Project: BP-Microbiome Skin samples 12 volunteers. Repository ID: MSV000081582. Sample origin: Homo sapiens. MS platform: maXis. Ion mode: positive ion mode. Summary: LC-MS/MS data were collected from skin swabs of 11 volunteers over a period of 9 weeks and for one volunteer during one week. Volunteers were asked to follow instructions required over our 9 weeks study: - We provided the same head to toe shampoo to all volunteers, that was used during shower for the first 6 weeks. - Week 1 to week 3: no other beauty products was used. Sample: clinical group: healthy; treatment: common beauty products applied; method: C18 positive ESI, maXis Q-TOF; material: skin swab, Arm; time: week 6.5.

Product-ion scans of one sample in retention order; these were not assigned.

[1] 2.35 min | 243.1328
114.1020; 254 / 132.0555; 305 / 132.1020; 401 / 133.1061; 350 / 135.1159; 335
177.0082; 249 / 197.1273; 1000 / 209.0753; 254 / 241.0311; 325 / 243.1295; 710

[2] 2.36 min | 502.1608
145.0864; 202 / 169.0437; 219 / 209.0926; 219 / 243.1188; 195 / 276.0802; 202
324.1098; 209 / 433.9556; 206 / 463.1544; 199 / 464.9316; 209 / 502.1628; 1000

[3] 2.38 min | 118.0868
82.2024; 266 / 118.0853; 1000

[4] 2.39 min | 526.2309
163.0775; 262 / 195.0976; 571 / 211.0745; 531 / 253.0837; 302 / 293.1138; 378
311.1273; 1000 / 312.1434; 247 / 347.1481; 473 / 348.1469; 444 / 381.2031; 247

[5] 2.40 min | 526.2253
195.1027; 667 / 211.0742; 1000 / 237.0845; 518 / 239.0783; 640 / 253.0811; 518
267.0876; 544 / 267.1169; 869 / 311.1275; 518 / 347.1534; 956 / 495.8812; 640

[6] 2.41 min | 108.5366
98.0119; 333 / 98.5130; 1000 / 106.5178; 362

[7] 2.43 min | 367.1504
109.0979; 729 / 137.0947; 800 / 139.0517; 886 / 141.0727; 958 / 156.9945; 971
159.0988; 1000 / 224.0963; 772 / 313.1525; 772 / 335.1539; 800 / 350.1894; 914

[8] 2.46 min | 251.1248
107.0457; 212 / 129.1024; 260 / 133.0832; 274 / 157.1215; 212 / 179.0771; 250
217.1485; 222 / 233.0703; 297 / 233.1280; 212 / 235.0716; 264 / 251.1233; 1000

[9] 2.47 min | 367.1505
101.0621; 605 / 139.0472; 1000 / 193.1223; 579 / 207.1166; 535 / 235.1111; 833
238.7617; 588 / 239.0905; 579 / 364.0470; 667 / 365.1376; 903 / 367.1543; 895

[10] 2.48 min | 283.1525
106.0566; 321 / 108.0910; 370 / 110.0696; 265 / 197.0568; 321 / 221.1566; 398
231.9214; 282 / 246.1409; 265 / 248.1316; 298 / 249.0437; 304 / 283.1506; 1000

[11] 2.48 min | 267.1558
169.1030; 606 / 180.0814; 1000 / 191.1054; 493 / 209.1011; 493 / 232.1395; 648
239.0413; 422 / 249.0186; 493 / 249.1065; 803 / 267.1555; 873

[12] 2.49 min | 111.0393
78.0021; 906 / 99.0122; 1000

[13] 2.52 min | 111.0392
97.0322; 738 / 98.9667; 721 / 111.0373; 1000

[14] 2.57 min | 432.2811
86.0974; 479 / 89.0590; 462 / 109.0314; 504 / 115.1001; 571 / 245.1377; 504
313.1277; 546 / 341.0681; 462 / 415.2538; 1000 / 415.3095; 597 / 430.2324; 496

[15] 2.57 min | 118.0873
91.0378; 199 / 118.0870; 1000

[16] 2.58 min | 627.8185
84.0822; 493 / 199.1190; 407 / 233.0766; 447 / 253.0948; 727 / 289.0891; 480
406.2204; 420 / 471.7550; 420 / 504.2835; 400 / 561.3187; 447 / 627.8233; 1000

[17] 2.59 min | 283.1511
85.0273; 163 / 127.0776; 163 / 143.1082; 214 / 155.0824; 194 / 185.1156; 180
205.1190; 183 / 214.9047; 183 / 251.0842; 177 / 265.1418; 159 / 283.1517; 1000

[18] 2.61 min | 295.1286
114.1084; 148 / 160.0555; 144 / 193.0534; 180 / 203.0826; 148 / 237.1223; 170
277.0887; 163 / 277.1681; 119 / 278.1221; 124 / 293.1866; 141 / 295.1284; 1000

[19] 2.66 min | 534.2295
137.0589; 860 / 179.0746; 558 / 240.0875; 450 / 263.0967; 550 / 271.0959; 1000
273.1267; 574 / 293.1455; 512 / 433.1566; 542 / 480.2946; 496 / 481.1822; 853

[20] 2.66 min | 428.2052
104.1077; 261 / 124.9975; 398 / 184.0732; 679 / 214.0805; 273 / 216.1419; 305
219.1333; 269 / 259.0656; 265 / 359.2572; 261 / 398.6906; 273 / 428.2034; 1000

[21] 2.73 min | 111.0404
99.0954; 1000

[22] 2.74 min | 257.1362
89.0590; 215 / 107.0835; 237 / 117.0576; 186 / 167.0772; 208 / 197.0704; 204
197.1210; 183 / 204.1065; 179 / 239.1496; 208 / 240.1614; 179 / 257.1341; 1000

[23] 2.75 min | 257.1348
99.0518; 120 / 107.0827; 130 / 136.8266; 117 / 177.0927; 96 / 199.1132; 130
219.7487; 96 / 221.1155; 111 / 223.1359; 139 / 239.1489; 120 / 257.1355; 1000

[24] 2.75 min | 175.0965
83.0862; 299 / 87.0499; 339 / 111.0799; 689 / 125.0041; 264 / 129.0978; 247
139.0750; 247 / 157.0855; 604 / 157.9698; 356 / 158.0922; 385 / 175.0941; 1000

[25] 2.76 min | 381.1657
95.0859; 291 / 139.0515; 622 / 140.0661; 255 / 165.0994; 251 / 191.1246; 283
319.1647; 259 / 345.1812; 335 / 363.1655; 430 / 379.1448; 267 / 381.1636; 1000

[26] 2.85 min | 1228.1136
179.0665; 484 / 238.0791; 346 / 307.1095; 1000 / 369.3078; 471 / 468.2593; 346
565.9764; 340 / 588.1962; 340 / 826.7220; 346 / 922.0145; 863 / 1114.5377; 503

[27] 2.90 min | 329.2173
133.0900; 221 / 149.0569; 338 / 155.1058; 304 / 175.0406; 198 / 212.0783; 268
227.0759; 235 / 233.1674; 198 / 250.1084; 237 / 311.1269; 262 / 329.2196; 1000

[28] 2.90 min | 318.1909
149.0593; 354 / 165.0958; 373 / 182.0476; 373 / 200.0513; 428 / 201.0112; 366
257.3119; 509 / 265.1414; 1000 / 275.0802; 366 / 283.0235; 447 / 283.1509; 584

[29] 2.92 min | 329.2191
151.0408; 1000 / 151.0741; 711 / 183.0548; 763 / 189.0936; 619 / 221.1567; 783
226.1004; 639 / 241.0804; 887 / 306.1665; 660 / 311.0942; 650 / 313.0925; 619

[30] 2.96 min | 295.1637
83.0898; 129 / 123.1198; 124 / 139.0507; 481 / 139.0797; 124 / 161.0744; 118
163.1130; 140 / 205.0647; 122 / 235.1477; 126 / 272.0880; 129 / 295.1650; 1000

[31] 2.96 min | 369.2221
99.0380; 396 / 181.0511; 425 / 189.0198; 455 / 208.2597; 388 / 236.1334; 433
249.1284; 388 / 339.2311; 388 / 367.1863; 1000 / 367.2073; 963 / 369.2244; 828

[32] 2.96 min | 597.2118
156.8599; 442 / 188.0780; 538 / 219.1105; 469 / 235.0898; 408 / 249.1144; 1000
251.0083; 456 / 295.1639; 415 / 310.1586; 428 / 417.1573; 510 / 428.3745; 408

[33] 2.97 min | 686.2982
163.0771; 938 / 177.0902; 1000 / 313.1436; 364 / 315.2100; 449 / 331.1500; 398
332.2014; 392 / 383.1540; 381 / 477.2324; 369 / 504.7921; 392 / 556.2336; 420

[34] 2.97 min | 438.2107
219.1009; 370 / 231.2015; 344 / 245.0723; 264 / 249.1097; 1000 / 250.1189; 388
267.1433; 295 / 355.1768; 251 / 363.1827; 251 / 401.0518; 256 / 417.0898; 238

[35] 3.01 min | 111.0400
87.0037; 604 / 89.5080; 319 / 90.5256; 526 / 98.5126; 1000 / 99.0104; 543
99.4579; 121 / 99.5372; 741 / 107.5193; 345 / 109.3035; 207

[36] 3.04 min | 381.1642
161.0656; 252 / 165.0893; 223 / 206.0909; 213 / 327.1435; 233 / 345.1466; 266
363.1488; 334 / 363.1772; 295 / 364.1512; 220 / 379.2114; 243 / 381.1641; 1000

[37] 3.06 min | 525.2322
86.0956; 582 / 137.0618; 504 / 163.0777; 496 / 181.0477; 667 / 227.1330; 504
245.1441; 659 / 327.1570; 504 / 345.1755; 1000 / 458.3796; 504 / 510.2608; 574

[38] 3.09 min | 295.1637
93.0691; 744 / 134.1103; 795 / 139.0506; 1000 / 165.0944; 654 / 170.0558; 590
197.0067; 731 / 199.1134; 551 / 219.1305; 603 / 237.0846; 975 / 293.1423; 782

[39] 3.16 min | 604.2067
163.0726; 443 / 206.0853; 427 / 233.1524; 618 / 292.1867; 496 / 307.1504; 427
309.1829; 420 / 337.1111; 450 / 437.1837; 458 / 545.1987; 435 / 604.2079; 1000

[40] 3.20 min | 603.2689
167.0689; 99 / 193.0874; 106 / 211.0947; 91 / 227.0572; 135 / 245.0702; 356
263.0848; 184 / 405.1270; 91 / 415.1633; 1000 / 416.1689; 272 / 417.1635; 105

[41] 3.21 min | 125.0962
97.1009; 266 / 125.0953; 1000

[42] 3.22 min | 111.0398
87.0061; 1000 / 99.0123; 952 / 106.9860; 254 / 111.0437; 460

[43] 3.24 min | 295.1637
121.0412; 204 / 139.1149; 112 / 150.0877; 100 / 161.1033; 94 / 215.1026; 96
223.1418; 96 / 255.0178; 108 / 277.1557; 478 / 278.1550; 108 / 295.1630; 1000

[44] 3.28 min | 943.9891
276.0669; 313 / 315.0688; 270 / 333.0606; 370 / 341.1524; 237 / 396.9340; 261
521.1808; 265 / 785.1769; 275 / 842.7116; 289 / 936.0543; 261 / 943.9766; 1000

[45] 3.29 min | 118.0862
112.0662; 34 / 118.0856; 1000

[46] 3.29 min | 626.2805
133.0517; 452 / 177.0585; 459 / 279.0212; 444 / 279.1421; 755 / 297.1514; 615
315.1507; 1000 / 375.1570; 489 / 381.1790; 481 / 477.2047; 556 / 611.1585; 511

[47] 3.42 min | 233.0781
105.0334; 374 / 109.0957; 297 / 147.0758; 313 / 151.0753; 286 / 197.1170; 302
205.0106; 247 / 213.0638; 412 / 217.0401; 209 / 217.1110; 231 / 233.0756; 1000

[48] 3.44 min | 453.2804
95.0530; 464 / 268.1217; 557 / 293.1716; 643 / 297.0831; 550 / 354.0426; 414
393.2396; 479 / 425.7290; 428 / 451.2270; 543 / 451.3527; 436 / 453.2783; 1000

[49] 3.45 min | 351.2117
109.0273; 144 / 180.1402; 132 / 205.1246; 144 / 223.1508; 149 / 264.1168; 134
321.1711; 134 / 332.2088; 137 / 333.1977; 141 / 335.2339; 170 / 351.2139; 1000

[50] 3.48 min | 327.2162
175.1091; 536 / 187.1089; 848 / 203.1421; 589 / 205.1246; 518 / 249.0973; 464
277.1723; 1000 / 290.1717; 518 / 291.0958; 643 / 309.1143; 527 / 320.9468; 643

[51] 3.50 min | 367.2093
103.0484; 870 / 123.0868; 792 / 141.1010; 896 / 195.1000; 688 / 291.1681; 753
293.1320; 1000 / 293.1661; 714 / 309.1688; 857 / 357.6953; 779 / 365.1941; 688

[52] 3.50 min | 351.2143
104.1004; 532 / 181.0378; 541 / 205.1246; 505 / 209.1214; 697 / 211.1443; 523
234.0882; 569 / 245.0662; 523 / 298.9123; 624 / 332.2451; 706 / 351.2118; 1000

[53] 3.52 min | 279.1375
149.0230; 390 / 155.0848; 357 / 175.1143; 357 / 189.0663; 357 / 201.0592; 357
222.9074; 624 / 226.0018; 325 / 237.0922; 331 / 277.1780; 318 / 279.1372; 1000

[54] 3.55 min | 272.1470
95.0530; 189 / 141.0868; 166 / 149.0576; 1000 / 150.0623; 212 / 155.0749; 192
182.0771; 209 / 199.0769; 162 / 245.0382; 205 / 255.0275; 229 / 257.1431; 219

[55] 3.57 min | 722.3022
181.0506; 1000 / 182.0547; 157 / 253.0724; 106 / 265.1581; 100 / 305.1968; 104
343.1034; 358 / 343.1608; 101 / 346.1608; 100 / 352.2233; 96 / 374.1411; 103

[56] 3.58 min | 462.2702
95.0510; 1000 / 122.0853; 622 / 183.1113; 600 / 187.1197; 733 / 203.8311; 611
240.1214; 811 / 281.0838; 678 / 364.1230; 667 / 373.2111; 600 / 401.2073; 589

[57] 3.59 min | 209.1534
105.0341; 553 / 107.0827; 496 / 109.0667; 463 / 110.0696; 521 / 127.0753; 471
149.0600; 447 / 150.0683; 496 / 165.1337; 488 / 191.1350; 585 / 209.1566; 1000

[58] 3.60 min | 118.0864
100.0237; 288 / 118.0859; 1000

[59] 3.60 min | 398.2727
143.1057; 575 / 249.1097; 540 / 252.0615; 549 / 316.0648; 531 / 325.1628; 566
357.1127; 575 / 369.1704; 540 / 379.1864; 558 / 382.2402; 575 / 398.2727; 1000

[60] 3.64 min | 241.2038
81.0744; 303 / 105.0313; 423 / 111.0834; 280 / 137.0941; 257 / 153.0884; 297
183.1542; 354 / 185.1532; 246 / 223.1121; 229 / 233.1097; 383 / 241.2036; 1000

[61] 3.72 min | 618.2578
193.0671; 540 / 199.0908; 726 / 257.1110; 492 / 321.1709; 460 / 379.1294; 516
453.1337; 548 / 532.1619; 468 / 612.2103; 476 / 615.8853; 621 / 618.2579; 1000

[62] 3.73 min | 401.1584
167.0700; 834 / 248.0761; 649 / 307.0924; 623 / 315.0893; 662 / 330.1050; 967
352.1225; 643 / 357.1389; 695 / 383.1490; 1000 / 384.1512; 781 / 399.2012; 795

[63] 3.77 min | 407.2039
133.0603; 246 / 161.0631; 365 / 173.0867; 381 / 263.1324; 267 / 291.1647; 318
331.1914; 233 / 353.1456; 305 / 391.2947; 225 / 405.2552; 415 / 407.2047; 1000

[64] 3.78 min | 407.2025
111.0458; 364 / 125.0597; 344 / 215.1406; 273 / 235.1844; 293 / 247.1181; 414
251.0934; 283 / 251.1249; 985 / 283.1606; 313 / 309.1672; 374 / 407.2055; 1000

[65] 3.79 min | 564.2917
165.0943; 368 / 237.0691; 480 / 249.1085; 1000 / 291.1035; 447 / 303.0888; 375
351.2912; 454 / 352.2270; 375 / 423.1652; 382 / 470.1627; 434 / 562.2814; 513

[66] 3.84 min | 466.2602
163.0013; 583 / 185.1181; 583 / 187.1006; 516 / 199.1333; 550 / 214.1416; 608
244.0806; 516 / 245.1400; 1000 / 307.6709; 717 / 407.2022; 591 / 431.2167; 950

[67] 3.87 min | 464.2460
167.0686; 754 / 227.1332; 1000 / 233.0703; 619 / 245.1372; 771 / 289.1704; 559
423.1570; 576 / 429.2158; 559 / 431.2362; 559 / 447.2665; 983 / 462.3460; 619

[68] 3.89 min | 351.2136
107.0848; 323 / 151.1026; 236 / 171.1203; 249 / 211.1311; 249 / 239.0905; 271
305.1829; 258 / 318.0896; 240 / 320.0924; 240 / 349.1722; 236 / 351.2123; 1000

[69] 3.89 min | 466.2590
121.0398; 508 / 135.1136; 534 / 139.0493; 1000 / 152.0792; 602 / 193.0837; 576
193.1555; 508 / 211.1356; 542 / 251.1218; 508 / 351.1757; 661 / 411.2010; 822

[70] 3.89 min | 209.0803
93.0672; 504 / 95.0879; 230 / 105.0334; 327 / 116.0018; 504 / 125.0820; 434
149.0563; 1000 / 181.0405; 97 / 191.0725; 327 / 193.1252; 513

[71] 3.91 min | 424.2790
95.0607; 369 / 123.0449; 356 / 141.0537; 423 / 158.0923; 443 / 231.1140; 383
363.2208; 362 / 369.2431; 396 / 378.2771; 523 / 409.1825; 416 / 424.2802; 1000

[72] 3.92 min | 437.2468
95.0859; 623 / 167.0696; 688 / 167.1004; 591 / 185.0939; 645 / 214.1185; 731
261.1143; 720 / 268.1381; 688 / 277.1482; 645 / 343.0831; 602 / 435.2664; 1000

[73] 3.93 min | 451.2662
139.0353; 310 / 267.1526; 301 / 336.1955; 404 / 344.0227; 271 / 351.1721; 374
379.0057; 335 / 413.1854; 271 / 415.1880; 350 / 434.9916; 276 / 451.2614; 1000

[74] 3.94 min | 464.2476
121.0377; 953 / 141.0962; 938 / 151.0733; 859 / 159.1138; 984 / 201.0930; 875
205.1274; 1000 / 229.9037; 906 / 231.0596; 922 / 246.1036; 938 / 411.2601; 875

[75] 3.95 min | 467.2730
107.0498; 298 / 139.0449; 298 / 157.0816; 312 / 169.1367; 288 / 193.1196; 298
201.1663; 302 / 431.2289; 463 / 450.2481; 337 / 453.2438; 288 / 467.2726; 1000

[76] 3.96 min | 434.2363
83.0499; 680 / 93.0748; 816 / 125.0953; 1000 / 210.0509; 611 / 213.1073; 631
214.1126; 631 / 393.0623; 602 / 399.1984; 728 / 406.3643; 699 / 417.2563; 719

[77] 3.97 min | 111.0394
79.0203; 1000 / 87.0080; 800 / 88.0254; 941 / 97.0284; 670 / 99.0121; 917
105.0131; 647 / 106.0341; 718

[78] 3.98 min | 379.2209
101.0605; 381 / 123.0824; 392 / 135.1205; 403 / 139.0576; 415 / 159.1138; 341
189.1155; 347 / 211.0952; 398 / 362.2250; 409 / 374.2180; 381 / 379.2198; 1000

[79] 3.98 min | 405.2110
101.0262; 850 / 111.0437; 611 / 157.0841; 858 / 175.0970; 1000 / 189.1155; 637
226.1692; 655 / 355.2066; 664 / 373.2241; 920 / 375.2532; 593 / 390.2062; 620

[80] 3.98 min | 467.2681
157.1539; 202 / 173.1233; 268 / 180.1135; 245 / 192.0823; 195 / 193.1197; 202
200.1301; 229 / 387.1218; 199 / 465.2549; 285 / 465.3560; 212 / 467.2730; 1000

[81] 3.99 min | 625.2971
167.0696; 513 / 182.0878; 461 / 191.0705; 1000 / 198.1243; 669 / 209.0795; 469
304.8392; 469 / 348.2055; 557 / 414.2367; 469 / 493.7940; 504 / 500.5715; 644

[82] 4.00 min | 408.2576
125.0927; 333 / 137.0965; 324 / 157.0808; 333 / 217.1451; 554 / 227.1436; 310
245.1385; 1000 / 319.2074; 390 / 355.2193; 728 / 373.2228; 549 / 395.1618; 455

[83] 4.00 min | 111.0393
96.0148; 377 / 98.5131; 1000 / 99.0182; 446 / 99.5134; 485 / 99.5303; 539
108.5172; 354 / 108.5379; 531

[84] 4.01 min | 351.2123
89.0646; 444 / 99.0439; 397 / 126.1023; 397 / 137.0616; 391 / 165.1352; 543
209.1155; 391 / 225.1091; 364 / 263.1129; 384 / 274.9187; 589 / 351.2176; 1000

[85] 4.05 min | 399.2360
141.0962; 235 / 153.0885; 196 / 199.1498; 225 / 213.1471; 228 / 269.1221; 222
331.3831; 212 / 346.2644; 209 / 381.1993; 206 / 381.2654; 199 / 399.2331; 1000

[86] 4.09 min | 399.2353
110.0676; 240 / 149.0593; 240 / 149.1176; 244 / 150.0658; 244 / 165.0816; 244
246.0131; 229 / 247.1275; 233 / 345.2109; 205 / 397.2170; 260 / 399.2325; 1000

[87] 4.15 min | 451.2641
110.0697; 397 / 112.0894; 417 / 165.0944; 404 / 193.0672; 404 / 335.1843; 391
363.2247; 391 / 393.2219; 558 / 393.2452; 404 / 449.2454; 603 / 451.2628; 1000

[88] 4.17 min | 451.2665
109.1083; 395 / 155.0696; 483 / 169.0929; 465 / 217.1072; 448 / 246.1378; 401
247.0966; 430 / 414.2249; 610 / 433.2065; 843 / 449.2499; 1000 / 451.2666; 640

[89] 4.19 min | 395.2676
91.0644; 481 / 118.0855; 1000 / 160.0882; 444 / 173.1338; 444 / 205.0107; 474
209.1530; 459 / 258.1610; 519 / 279.1607; 496 / 362.8800; 452 / 392.8339; 430

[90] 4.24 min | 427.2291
121.0989; 82 / 155.1046; 85 / 211.0934; 109 / 217.1426; 83 / 223.8968; 99
249.1504; 85 / 267.1233; 104 / 343.0940; 89 / 424.3059; 88 / 427.2289; 1000

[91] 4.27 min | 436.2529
121.0618; 417 / 140.0733; 512 / 153.0516; 417 / 207.1339; 457 / 216.0515; 638
283.1440; 536 / 318.7354; 583 / 327.2274; 417 / 401.2647; 1000 / 436.2489; 599

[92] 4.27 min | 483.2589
135.1136; 352 / 166.0562; 490 / 199.0757; 472 / 227.1270; 692 / 239.1275; 396
419.2365; 396 / 427.1579; 459 / 449.2552; 484 / 481.2821; 447 / 483.2540; 1000

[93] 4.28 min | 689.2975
123.0428; 302 / 159.0913; 317 / 209.0812; 352 / 269.1581; 292 / 309.1423; 342
331.1301; 302 / 358.8846; 292 / 548.6555; 337 / 675.3012; 357 / 689.3019; 1000

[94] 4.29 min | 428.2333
123.0406; 522 / 153.0861; 452 / 211.1703; 470 / 212.1306; 461 / 294.1439; 539
297.7656; 470 / 385.1376; 478 / 387.2093; 617 / 395.2965; 461 / 428.2339; 1000

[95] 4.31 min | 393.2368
121.0409; 296 / 125.0976; 296 / 149.0206; 380 / 237.1856; 306 / 283.1841; 273
291.1579; 259 / 327.2382; 259 / 332.2378; 329 / 337.2023; 287 / 393.2341; 1000

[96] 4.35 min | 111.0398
74.9772; 378 / 79.0185; 504 / 80.0148; 658 / 88.0226; 1000 / 91.0284; 541
96.0070; 522 / 97.0304; 549 / 99.0163; 387 / 100.0363; 892 / 111.0437; 216

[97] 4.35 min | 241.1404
77.9214; 161 / 131.0819; 87 / 133.0809; 128 / 145.1008; 136 / 176.0204; 149
177.9776; 182 / 200.0767; 231 / 221.1095; 50 / 231.1049; 66 / 241.1441; 1000

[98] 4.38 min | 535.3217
99.0459; 768 / 132.1058; 710 / 189.1183; 965 / 213.1102; 698 / 295.1333; 710
371.1402; 733 / 390.9644; 803 / 487.1592; 698 / 519.2676; 733 / 535.3156; 1000

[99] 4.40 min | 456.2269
125.0951; 186 / 211.0907; 676 / 239.1261; 237 / 245.1378; 434 / 246.1429; 172
267.1186; 448 / 435.7961; 183 / 437.2760; 167 / 453.2098; 170 / 456.2303; 1000

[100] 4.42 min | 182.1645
111.1191; 522 / 113.9661; 587 / 121.1011; 739 / 123.0758; 391 / 138.1284; 554
141.9630; 859 / 143.1057; 587 / 165.1431; 598 / 178.0120; 467 / 182.1629; 1000

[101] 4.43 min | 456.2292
97.0676; 454 / 137.1058; 421 / 200.0091; 382 / 227.0550; 434 / 239.1266; 1000
267.1104; 434 / 353.1978; 441 / 357.8156; 421 / 394.6640; 382 / 456.2278; 526

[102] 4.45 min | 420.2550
117.0211; 613 / 172.1022; 679 / 213.1045; 538 / 214.0982; 547 / 270.1145; 641
311.2557; 528 / 369.2012; 576 / 382.2462; 604 / 385.2261; 1000 / 386.2229; 698

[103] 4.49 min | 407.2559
121.0443; 670 / 123.1155; 403 / 139.0507; 449 / 149.1007; 517 / 183.1087; 392
190.0983; 364 / 192.1458; 369 / 225.0645; 307 / 231.1231; 301 / 407.2585; 1000

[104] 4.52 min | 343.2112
125.0999; 543 / 163.0778; 483 / 279.2773; 457 / 280.2249; 526 / 297.0972; 509
309.1656; 474 / 309.2041; 517 / 312.2879; 569 / 328.2490; 509 / 343.2061; 1000

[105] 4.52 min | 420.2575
93.0692; 650 / 147.0832; 667 / 215.1205; 508 / 227.1224; 1000 / 231.1323; 700
247.1685; 492 / 363.1189; 492 / 370.2336; 483 / 381.1610; 525 / 387.1848; 608

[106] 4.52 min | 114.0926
83.5399; 240 / 91.5451; 269 / 103.6224; 67 / 106.0609; 193 / 114.0928; 1000

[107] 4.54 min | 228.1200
90.9753; 550 / 99.0440; 725 / 115.0746; 650 / 149.0667; 637 / 167.1519; 1000
180.0096; 838 / 193.1612; 625 / 211.0116; 625 / 211.0992; 825 / 211.1525; 875

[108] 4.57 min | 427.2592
107.9650; 797 / 161.1388; 709 / 168.1068; 810 / 177.0903; 747 / 197.1295; 772
209.1185; 886 / 275.2090; 987 / 393.2567; 1000 / 411.2280; 709 / 411.2804; 759

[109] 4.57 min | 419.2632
141.0892; 480 / 163.0802; 416 / 214.1214; 416 / 245.1005; 488 / 245.1429; 448
371.1902; 408 / 383.2438; 1000 / 385.2234; 408 / 387.2308; 552 / 401.2473; 696

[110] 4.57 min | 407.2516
95.0865; 655 / 98.1045; 540 / 124.0260; 540 / 179.0906; 548 / 299.1943; 610
313.0927; 522 / 371.2460; 522 / 389.2566; 637 / 405.2330; 1000 / 405.2633; 557

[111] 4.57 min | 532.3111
89.0609; 1000 / 285.1211; 959 / 286.9973; 824 / 314.2052; 824 / 451.2233; 784
501.2791; 729 / 513.2874; 878 / 519.0010; 784 / 523.7076; 905 / 529.2817; 743

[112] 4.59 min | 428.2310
76.0812; 838 / 80.0593; 1000 / 140.0687; 956 / 167.0595; 882 / 175.1118; 779
283.1810; 794 / 353.0861; 824 / 397.2952; 794 / 409.3156; 882 / 409.9836; 971

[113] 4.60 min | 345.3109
155.1055; 216 / 163.0828; 231 / 169.1265; 131 / 240.1063; 156 / 240.2306; 435
284.0984; 154 / 297.1520; 165 / 311.2171; 171 / 336.1740; 146 / 345.3101; 1000

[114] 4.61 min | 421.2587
129.0551; 353 / 153.0936; 503 / 197.1129; 366 / 256.9297; 399 / 292.2004; 438
307.0754; 399 / 325.0700; 471 / 419.2422; 373 / 419.2887; 641 / 421.2595; 1000

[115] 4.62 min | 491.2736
98.1065; 479 / 114.0618; 542 / 217.1575; 472 / 292.1121; 479 / 301.1818; 403
301.2370; 438 / 305.1346; 389 / 455.3121; 451 / 489.2813; 521 / 491.2706; 1000

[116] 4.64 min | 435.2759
139.0564; 380 / 141.0939; 507 / 145.0889; 387 / 171.1022; 413 / 179.0773; 387
229.1452; 433 / 231.1213; 420 / 373.2306; 400 / 380.2686; 407 / 435.2780; 1000

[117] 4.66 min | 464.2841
99.0440; 466 / 133.0718; 588 / 169.1238; 459 / 189.1129; 500 / 214.1389; 446
231.0989; 453 / 241.1433; 487 / 249.1067; 1000 / 349.1931; 487 / 429.2682; 521

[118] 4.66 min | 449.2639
86.0347; 463 / 102.9899; 478 / 133.0630; 1000 / 137.0965; 470 / 163.1132; 470
184.0784; 425 / 228.1618; 522 / 305.1761; 485 / 343.2378; 478 / 449.2632; 828
